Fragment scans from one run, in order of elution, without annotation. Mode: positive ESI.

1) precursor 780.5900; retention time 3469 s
big peaks [> 30 %]	364.274 390.301 417.363 639.623 762.656
mid-size peaks [5–30 %]	266.267 389.358 391.320 392.313 393.314

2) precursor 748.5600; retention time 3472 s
big peaks [> 30 %]	184.032 607.605
mid-size peaks [5–30 %]	185.011 185.987 364.234 385.344 605.599 606.643 624.647
small peaks [≤ 5 %]	730.559

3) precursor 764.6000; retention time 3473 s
big peaks [> 30 %]	184.009
mid-size peaks [5–30 %]	185.003 185.989 721.557
small peaks [≤ 5 %]	746.744

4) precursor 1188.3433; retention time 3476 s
big peaks [> 30 %]	443.033 782.536 808.133 1171.158
mid-size peaks [5–30 %]	463.408 613.507 685.728 898.912 985.896 1130.957

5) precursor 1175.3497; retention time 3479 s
big peaks [> 30 %]	281.052 355.112 356.077 429.047 430.090 1112.439
mid-size peaks [5–30 %]	340.976 371.108 503.183 504.172

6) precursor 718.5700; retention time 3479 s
big peaks [> 30 %]	184.028
mid-size peaks [5–30 %]	478.382 577.600
small peaks [≤ 5 %]	480.468

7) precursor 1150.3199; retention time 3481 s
big peaks [> 30 %]	1115.115
mid-size peaks [5–30 %]	341.038 342.016 355.105 356.057 357.050 429.082 430.151 431.072 432.124

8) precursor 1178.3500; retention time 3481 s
big peaks [> 30 %]	267.045 281.110 355.129 356.196 357.121 429.221 430.235 431.187 445.091 1115.541

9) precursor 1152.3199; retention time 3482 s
big peaks [> 30 %]	1117.226
mid-size peaks [5–30 %]	356.067 357.113 358.134 359.140 430.202 431.207 432.075 433.166 1115.733

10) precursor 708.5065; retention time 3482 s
big peaks [> 30 %]	495.263 551.325 607.387
mid-size peaks [5–30 %]	184.072 439.201 663.449
small peaks [≤ 5 %]	185.076

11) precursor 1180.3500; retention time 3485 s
big peaks [> 30 %]	343.118 356.284 357.178 358.120 431.168 432.146 434.097 1117.329
mid-size peaks [5–30 %]	342.011 447.180

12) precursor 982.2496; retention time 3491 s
big peaks [> 30 %]	266.977 281.114 341.079 355.115 371.113 429.193 445.139 503.221 519.166 964.005

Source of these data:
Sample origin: Mus musculus
Mass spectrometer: LTQ Orbitrap Velos
Time: 1 days
Material: lung
Method: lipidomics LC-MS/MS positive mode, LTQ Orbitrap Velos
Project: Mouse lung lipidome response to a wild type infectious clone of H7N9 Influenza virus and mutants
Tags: omics, lipidomics, H7N9
